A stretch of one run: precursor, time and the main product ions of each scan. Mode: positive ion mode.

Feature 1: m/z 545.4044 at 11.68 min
mz,intensity
150.126,10
184.067,9
226.949,7
229.005,7
231.036,9
257.059,9
272.994,8
273.023,9
378.761,13
379.760,9
386.254,8
391.773,9
399.794,11
417.003,11
419.323,9
436.219,9
452.182,8
481.295,8
503.315,7
504.307,8
525.349,9
545.403,100

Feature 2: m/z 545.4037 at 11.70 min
mz,intensity
195.001,10
286.298,8
311.194,10
320.172,10
366.872,9
379.292,8
382.446,8
417.076,8
426.324,9
426.822,9
427.035,10
443.104,9
447.299,8
450.373,9
464.113,12
475.293,9
485.246,11
527.298,9
530.319,10
542.460,8
543.360,9
545.399,100

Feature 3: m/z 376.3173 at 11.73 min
mz,intensity
185.133,11
185.935,10
211.143,10
266.122,9
280.819,9
284.063,11
293.178,11
299.958,12
301.241,9
302.026,18
316.157,11
331.100,10
333.283,10
335.883,15
337.870,10
343.195,19
343.224,11
350.169,12
359.284,9
374.300,9
374.375,11
376.318,100

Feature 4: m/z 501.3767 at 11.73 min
mz,intensity
150.127,7
178.050,7
195.137,8
283.175,7
300.899,6
323.234,5
362.926,11
379.180,6
429.020,7
435.317,6
439.329,7
441.902,7
457.343,7
461.365,7
463.307,10
463.318,8
471.383,6
480.265,6
485.377,7
490.574,6
498.204,6
501.375,100

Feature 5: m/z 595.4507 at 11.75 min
mz,intensity
309.217,100
310.219,22
311.234,7
327.226,26
328.236,11
595.450,13

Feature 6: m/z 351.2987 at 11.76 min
mz,intensity
309.218,100
310.221,23
312.230,3
327.230,19
328.228,7
349.208,25
349.260,3

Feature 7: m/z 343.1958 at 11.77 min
mz,intensity
105.032,8
105.066,5
121.096,5
135.120,6
147.082,5
148.115,6
149.129,6
159.119,10
169.017,5
175.141,5
178.031,5
193.049,6
259.092,5
271.093,6
283.172,5
287.234,10
299.239,8
305.248,11
341.183,5
341.209,7
341.247,7
343.192,100

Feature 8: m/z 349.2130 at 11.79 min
mz,intensity
133.001,6
145.007,3
149.068,5
217.146,3
221.161,3
269.235,4
289.249,4
307.191,3
308.203,3
309.220,49
309.319,3
310.222,9
311.238,4
315.690,5
318.234,4
327.230,18
328.219,4
329.237,3
335.722,5
343.190,3
347.289,3
349.210,100

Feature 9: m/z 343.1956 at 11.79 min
mz,intensity
94.072,12
119.088,12
153.026,11
161.126,13
169.053,13
171.036,27
171.119,11
177.170,14
184.938,14
203.070,13
205.031,12
207.137,14
209.052,13
229.074,11
252.930,13
260.243,13
267.263,12
293.145,12
339.151,13
339.210,12
341.300,12
343.195,100

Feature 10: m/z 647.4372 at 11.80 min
mz,intensity
181.026,5
203.192,5
215.103,5
264.270,9
298.216,5
343.193,100
344.198,24
345.195,10
347.184,8
349.211,6
360.115,5
361.201,29
362.197,8
363.207,7
469.281,5
477.313,5
507.328,5
553.421,6
644.008,11
645.024,6
645.443,7
647.436,6

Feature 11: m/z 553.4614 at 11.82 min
mz,intensity
137.136,53
161.109,78
242.166,53
261.143,55
263.137,56
275.158,53
323.199,54
329.227,70
341.203,53
349.208,80
411.228,74
419.282,63
436.289,61
475.304,55
495.328,100
510.329,60
511.329,88
522.338,61
530.983,54
551.288,56
551.367,69
551.496,60

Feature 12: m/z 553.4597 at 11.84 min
mz,intensity
205.125,9
229.110,9
237.143,9
259.159,9
269.121,10
317.170,9
333.276,8
341.203,8
341.258,11
348.911,10
408.279,10
428.262,9
465.340,8
467.184,9
493.331,8
510.331,9
517.423,9
536.348,11
546.406,8
550.624,17
551.372,9
553.458,100

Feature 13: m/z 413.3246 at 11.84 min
mz,intensity
158.057,14
159.114,13
164.111,12
184.075,15
184.110,16
249.074,13
315.131,12
316.150,17
328.883,15
351.301,11
353.274,14
355.227,12
355.259,11
357.209,12
379.288,12
389.201,12
391.202,14
395.251,17
395.302,17
411.373,11
411.776,18
413.321,100

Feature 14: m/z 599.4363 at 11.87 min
mz,intensity
147.049,3
173.077,3
181.964,3
259.121,3
261.078,4
299.176,3
303.219,3
318.259,4
319.195,67
319.364,4
320.193,12
321.231,4
327.744,4
337.203,100
338.207,20
355.214,4
356.218,6
460.779,3
480.156,3
563.400,4
597.335,5
599.441,4

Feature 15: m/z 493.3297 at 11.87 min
mz,intensity
144.043,11
171.140,12
173.124,11
191.141,10
199.071,12
217.160,12
229.086,11
269.121,14
279.164,11
293.247,13
311.169,13
337.206,14
391.272,14
393.196,11
405.268,12
449.318,11
463.338,11
473.286,10
475.306,21
478.122,11
491.305,100
493.328,94

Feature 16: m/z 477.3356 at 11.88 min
mz,intensity
129.970,17
149.061,12
173.074,25
184.073,15
221.120,13
251.042,26
252.044,19
319.193,14
328.166,13
329.223,14
337.204,18
353.124,16
363.161,16
413.325,13
419.232,21
420.225,27
434.304,14
437.283,13
474.303,12
474.357,19
475.314,100
477.335,99

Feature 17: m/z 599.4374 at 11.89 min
mz,intensity
147.087,4
163.159,4
173.074,5
203.107,5
259.079,4
303.225,4
319.194,51
320.197,7
321.194,4
337.203,100
338.209,16
338.306,4
339.209,5
339.253,4
355.188,4
355.217,9
538.125,4
557.388,5
559.251,6
583.381,6
596.505,4
599.435,18

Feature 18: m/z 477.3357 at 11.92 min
mz,intensity
107.050,12
121.062,11
138.145,11
215.182,10
235.019,11
251.048,27
293.946,10
307.114,11
308.109,10
324.133,10
325.216,11
335.175,11
339.192,10
347.151,10
390.852,11
419.228,15
435.143,10
436.281,11
456.292,10
459.315,20
475.316,100
477.331,55

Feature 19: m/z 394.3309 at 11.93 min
mz,intensity
109.104,10
137.057,9
249.087,8
252.148,8
255.170,7
265.123,8
293.196,7
296.298,7
323.227,7
325.213,12
326.220,13
331.150,7
333.156,10
337.199,8
343.184,8
355.225,7
355.255,7
361.305,10
376.924,7
377.287,13
392.300,9
394.327,100

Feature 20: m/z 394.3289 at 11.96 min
mz,intensity
128.954,12
137.139,12
152.035,12
165.166,12
169.198,14
171.119,13
187.151,19
215.063,15
222.192,12
230.160,14
247.134,16
308.172,11
321.188,12
335.092,11
351.235,14
353.275,11
355.237,11
358.244,12
361.071,12
362.244,12
373.228,12
394.327,100

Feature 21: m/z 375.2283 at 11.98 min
mz,intensity
102.981,3
135.114,3
145.050,2
169.143,3
179.183,3
211.149,3
236.164,3
239.097,3
275.145,3
276.921,3
332.220,3
332.267,4
334.145,3
335.238,2
342.686,3
344.705,2
346.258,3
352.224,3
365.254,2
369.205,3
373.196,3
375.227,100

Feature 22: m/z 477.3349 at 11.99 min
mz,intensity
133.102,12
137.132,21
165.962,11
167.069,12
177.114,11
187.074,10
248.864,9
312.224,11
387.213,11
389.189,9
391.190,11
404.212,11
409.204,10
420.301,10
437.159,10
439.288,10
439.333,9
454.823,9
461.338,9
471.384,12
475.320,93
477.335,100

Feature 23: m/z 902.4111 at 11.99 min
mz,intensity
151.146,12
184.081,11
243.139,10
270.190,10
306.278,10
325.220,12
367.292,11
375.219,18
376.317,14
447.299,11
479.289,10
479.352,10
509.321,10
515.303,10
614.196,18
616.176,100
616.503,13
617.178,30
618.173,11
655.163,10
692.841,11
719.441,13

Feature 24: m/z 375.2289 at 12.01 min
mz,intensity
112.088,4
143.949,5
146.981,4
151.138,5
191.141,5
217.081,4
219.109,5
222.094,5
237.224,5
307.055,6
312.681,7
320.282,4
331.121,6
332.176,5
337.175,4
337.207,8
341.218,5
342.255,4
351.212,4
355.222,4
373.285,5
375.227,100

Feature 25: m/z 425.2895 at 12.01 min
mz,intensity
119.084,6
123.114,7
159.116,6
184.067,7
195.176,7
231.072,7
264.184,6
287.235,7
290.140,7
322.351,6
335.164,7
339.217,6
367.334,8
369.214,9
401.116,7
402.305,7
405.288,6
407.395,8
423.150,6
423.283,18
423.353,7
425.285,100

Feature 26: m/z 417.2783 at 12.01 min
mz,intensity
97.064,4
119.043,6
123.041,6
133.102,5
161.126,5
164.045,5
172.128,5
177.164,6
211.062,5
219.144,5
287.229,5
292.181,6
312.259,5
313.258,4
349.187,5
369.214,19
370.231,4
377.256,6
387.222,8
391.194,4
415.223,4
417.274,100

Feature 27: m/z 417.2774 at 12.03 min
mz,intensity
136.008,5
141.070,4
149.027,4
157.102,7
173.098,4
179.061,5
185.130,5
197.102,4
222.908,4
230.162,5
253.193,4
255.170,4
279.201,5
280.133,4
324.194,4
361.260,5
369.210,4
370.208,5
374.047,4
384.937,5
415.253,4
417.275,100

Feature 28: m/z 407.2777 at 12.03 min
mz,intensity
149.130,11
176.154,12
187.147,10
199.144,12
215.185,10
243.117,10
259.233,10
261.198,10
264.272,12
277.103,12
301.220,12
319.197,23
327.222,10
367.259,11
369.229,11
373.297,11
391.300,10
395.219,9
405.266,10
405.328,11
405.777,11
407.276,100

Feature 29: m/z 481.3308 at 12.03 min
mz,intensity
129.984,10
197.071,8
246.052,9
255.183,8
296.336,9
303.227,9
315.170,9
324.198,8
327.225,10
383.287,9
394.341,9
417.263,9
417.304,9
438.266,9
438.337,9
441.292,8
443.253,8
478.341,10
479.270,10
479.315,26
479.348,53
481.328,100

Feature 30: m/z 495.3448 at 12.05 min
mz,intensity
150.061,9
177.048,8
184.076,8
226.949,8
244.189,11
275.208,8
287.202,12
299.138,10
300.989,8
331.223,9
331.908,9
430.766,11
455.321,10
456.139,10
457.283,8
479.319,8
491.235,10
492.320,19
493.266,14
493.329,98
493.447,9
495.344,100

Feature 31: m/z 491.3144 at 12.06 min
mz,intensity
143.997,11
175.107,12
177.045,11
245.123,15
246.074,10
289.178,10
303.168,10
357.284,15
397.867,11
421.265,10
431.357,11
436.289,9
448.356,10
450.305,14
453.321,10
463.321,11
465.349,11
475.337,11
482.588,15
489.302,20
489.345,10
491.308,100

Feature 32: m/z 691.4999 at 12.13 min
mz,intensity
145.103,10
149.097,8
184.073,46
200.950,15
216.923,8
229.146,8
238.962,9
244.974,9
308.193,8
339.210,12
361.184,8
369.341,10
401.224,9
479.324,8
484.256,9
547.491,8
629.451,8
632.368,14
689.376,19
689.431,13
689.549,14
691.494,100

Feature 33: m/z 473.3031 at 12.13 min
mz,intensity
107.053,15
108.050,18
145.100,15
150.061,19
155.106,20
161.094,17
236.905,15
249.055,16
270.981,16
277.106,15
300.271,16
303.238,20
309.245,16
322.212,15
339.921,15
399.333,16
433.273,35
456.347,16
460.327,16
471.315,34
471.483,16
473.303,100

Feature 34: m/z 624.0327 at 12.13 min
mz,intensity
287.945,5
331.951,4
393.971,4
413.976,3
415.969,5
455.985,8
475.991,5
477.990,9
540.006,10
558.016,4
622.029,100
624.026,4

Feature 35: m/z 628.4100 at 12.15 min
mz,intensity
133.980,10
177.109,13
219.165,11
258.148,10
267.097,12
267.123,10
282.271,13
315.149,11
327.222,10
328.249,13
337.269,12
338.264,11
339.232,11
339.285,18
341.242,29
342.219,12
419.196,14
475.341,11
511.366,13
625.402,16
626.414,14
628.411,100

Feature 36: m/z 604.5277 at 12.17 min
mz,intensity
135.003,13
163.151,7
173.081,9
200.943,8
258.196,7
259.153,9
267.869,7
276.216,8
319.220,12
321.272,8
323.256,14
324.251,9
335.274,7
337.201,6
395.326,9
425.203,9
455.922,8
495.333,6
514.372,7
561.413,7
561.517,7
604.525,100

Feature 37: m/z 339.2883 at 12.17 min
mz,intensity
109.099,11
115.100,9
134.998,8
150.120,10
155.145,7
165.166,8
184.886,9
210.970,8
217.195,9
234.936,5
296.336,8
301.141,6
308.283,9
319.193,7
325.173,8
335.839,5
337.102,16
337.182,7
337.269,13
337.328,6
337.361,7
339.287,100

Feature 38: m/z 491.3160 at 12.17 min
mz,intensity
158.966,9
172.110,9
200.951,8
217.084,8
220.939,8
226.952,10
235.975,9
240.104,12
249.143,8
263.186,11
270.983,10
309.212,8
311.241,9
318.234,8
369.347,9
376.198,9
421.211,9
449.264,22
473.309,17
476.317,9
489.303,22
491.311,100

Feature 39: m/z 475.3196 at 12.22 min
mz,intensity
107.049,10
135.007,8
148.129,10
163.115,17
172.117,8
187.144,9
188.148,10
200.960,8
252.045,8
270.973,13
301.089,8
319.154,8
319.286,8
407.250,8
435.281,9
437.337,10
451.260,8
455.319,10
473.093,10
473.307,9
473.374,9
475.316,100

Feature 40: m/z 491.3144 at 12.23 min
mz,intensity
135.005,15
219.103,15
226.955,12
231.142,13
270.320,15
284.184,11
295.199,15
345.218,20
379.182,16
429.408,14
446.861,12
448.339,14
451.327,12
453.313,15
457.360,12
473.299,11
475.321,14
476.317,16
489.296,27
489.353,12
489.424,13
491.313,100

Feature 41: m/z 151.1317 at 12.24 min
mz,intensity
120.080,9
121.086,4
134.096,38
135.104,100
136.107,18
151.131,31

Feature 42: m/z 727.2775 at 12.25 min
mz,intensity
135.000,16
147.118,13
184.073,51
226.949,21
300.178,17
344.856,13
351.141,14
360.164,12
412.253,15
419.285,21
581.252,14
587.531,12
589.549,20
590.561,16
659.282,86
660.290,40
661.285,13
683.771,15
695.472,12
724.527,16
724.788,14
727.276,100

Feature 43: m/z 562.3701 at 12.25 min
mz,intensity
105.069,12
165.165,10
201.168,9
253.193,10
256.264,13
257.269,9
345.151,8
345.240,8
394.234,9
417.356,9
492.352,9
493.318,22
495.344,13
497.376,9
521.328,10
530.754,10
547.374,9
551.381,10
559.416,14
560.364,9
560.422,18
562.365,100

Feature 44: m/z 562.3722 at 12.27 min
mz,intensity
175.030,14
181.085,12
227.057,13
231.214,12
256.263,36
257.266,29
273.109,14
343.213,15
355.267,15
370.752,15
404.844,12
495.347,13
502.311,12
502.418,14
503.364,12
521.399,12
523.304,14
535.326,14
543.405,13
559.419,100
560.320,16
560.427,97

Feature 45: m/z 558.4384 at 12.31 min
mz,intensity
97.101,4
102.091,5
140.067,3
152.999,4
186.133,4
203.092,7
212.236,4
226.955,4
256.263,100
257.266,22
288.282,5
288.928,5
297.224,4
303.181,4
332.956,4
441.953,4
493.333,6
529.471,4
541.417,4
555.450,4
556.503,4
558.436,90

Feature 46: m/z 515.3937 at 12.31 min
mz,intensity
135.002,9
165.094,8
179.146,9
211.097,8
212.235,8
243.944,8
315.170,10
338.276,8
449.300,8
455.319,8
457.309,12
473.300,8
474.291,16
475.198,9
475.313,19
476.319,18
477.336,34
495.357,8
497.363,10
512.354,10
513.363,18
515.394,100

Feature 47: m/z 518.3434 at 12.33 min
mz,intensity
153.058,10
186.084,13
274.156,11
329.234,9
341.019,9
341.207,10
354.315,9
380.161,9
380.258,9
413.256,10
424.321,9
431.286,11
449.258,9
459.345,10
475.313,17
476.313,17
477.332,30
495.350,9
515.391,49
515.501,11
516.396,26
518.342,100

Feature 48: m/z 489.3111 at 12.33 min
mz,intensity
170.996,11
200.943,11
248.249,15
261.152,15
269.108,12
287.198,12
421.305,11
422.871,12
427.340,12
429.321,11
445.324,12
446.311,12
447.286,11
447.321,22
448.331,11
449.275,22
453.321,14
455.247,13
459.337,13
463.323,13
487.328,13
489.308,100

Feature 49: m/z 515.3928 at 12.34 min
mz,intensity
135.004,13
150.105,13
169.128,17
195.095,13
257.247,20
309.676,14
313.191,15
341.229,13
445.264,13
453.307,13
470.744,15
473.302,31
474.299,19
475.317,66
476.316,34
477.294,16
477.329,57
493.249,15
495.231,14
512.496,16
513.355,22
515.390,100

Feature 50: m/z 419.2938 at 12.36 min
mz,intensity
107.051,7
119.045,4
119.082,4
121.068,4
145.105,4
147.116,4
149.095,5
176.077,4
184.070,8
187.145,4
204.129,4
248.199,4
267.179,4
277.189,4
331.219,4
358.315,4
362.286,4
401.314,7
402.327,6
416.427,4
417.277,15
419.291,100

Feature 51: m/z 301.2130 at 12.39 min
mz,intensity
98.106,10
121.099,12
123.111,11
128.960,7
129.091,11
143.082,7
158.072,10
165.977,9
187.169,9
189.181,10
211.114,9
216.196,9
219.115,8
257.247,8
258.248,33
258.295,9
259.252,17
276.261,8
283.276,9
285.222,9
299.121,8
301.210,100

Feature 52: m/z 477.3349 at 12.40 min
mz,intensity
107.050,8
120.083,7
135.005,8
136.076,7
155.101,7
167.070,8
221.188,7
222.178,8
245.061,6
250.178,10
270.972,8
293.172,8
436.264,7
437.299,9
457.312,9
461.365,8
463.329,8
473.196,8
474.310,25
474.812,31
475.317,91
477.333,100

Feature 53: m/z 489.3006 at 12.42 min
mz,intensity
135.003,22
147.119,21
149.097,24
184.075,20
231.169,22
267.045,24
299.193,23
311.235,25
352.216,21
405.240,24
414.414,22
420.291,26
435.313,21
445.310,23
446.306,39
447.335,34
453.339,21
463.844,21
473.295,25
487.280,33
487.323,28
489.298,100

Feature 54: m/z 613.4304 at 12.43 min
mz,intensity
119.084,17
173.077,18
205.114,16
206.099,15
267.179,23
326.308,14
327.221,14
350.332,17
420.811,18
465.328,15
475.312,19
492.303,21
524.309,14
526.321,17
556.773,17
557.163,25
560.862,18
576.490,14
592.565,16
609.608,15
611.407,34
613.424,100

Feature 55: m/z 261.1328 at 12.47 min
mz,intensity
131.005,3
135.003,3
135.118,4
147.114,3
166.082,4
167.141,2
171.116,3
201.166,2
203.107,6
206.110,3
217.145,6
218.138,3
222.183,4
240.188,3
245.104,4
245.151,3
259.093,6
259.287,5
261.130,100

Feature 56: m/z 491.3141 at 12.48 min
mz,intensity
147.080,15
172.115,16
203.137,15
216.929,18
226.949,17
227.069,15
238.101,17
270.314,15
271.254,16
287.205,16
295.158,19
391.241,17
429.354,17
432.337,15
442.241,21
444.336,18
447.328,16
450.296,15
451.317,21
460.276,25
489.297,33
491.314,100

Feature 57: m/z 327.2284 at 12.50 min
mz,intensity
110.099,6
140.114,4
141.070,4
158.139,5
181.187,4
182.101,5
201.160,6
248.244,6
249.259,4
259.079,6
266.251,9
267.266,5
271.264,5
280.099,5
284.291,13
289.158,5
314.016,5
324.911,4
325.215,6
325.252,4
325.331,5
327.225,100

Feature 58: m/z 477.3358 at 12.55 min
mz,intensity
107.047,3
117.066,3
135.005,4
150.056,3
167.075,4
172.110,3
199.144,3
244.174,3
254.192,3
265.957,3
273.267,3
340.968,3
419.225,3
420.244,3
435.279,5
439.131,4
456.301,3
457.304,3
474.308,6
475.319,37
475.410,3
477.333,100

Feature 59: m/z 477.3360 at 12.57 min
mz,intensity
107.046,4
147.121,6
149.062,7
167.066,5
170.108,4
173.086,7
236.140,5
267.127,5
273.221,5
285.037,5
309.180,5
343.265,5
357.231,5
365.212,5
421.281,5
434.274,5
439.136,8
461.301,7
474.301,5
475.318,58
475.390,5
477.332,100

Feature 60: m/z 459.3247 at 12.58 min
mz,intensity
107.083,12
119.086,9
144.074,9
184.073,11
187.150,9
207.189,11
230.048,12
241.188,11
247.162,11
270.239,11
284.151,11
294.239,11
307.166,9
403.328,9
417.275,17
419.347,10
420.330,10
421.322,10
439.338,13
441.380,10
457.313,22
459.323,100

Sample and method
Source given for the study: mixed oral bacterial isolates
Instrument: maXis
Run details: material: biofilm extract
Study: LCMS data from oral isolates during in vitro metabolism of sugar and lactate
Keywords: oral bacteria
Repository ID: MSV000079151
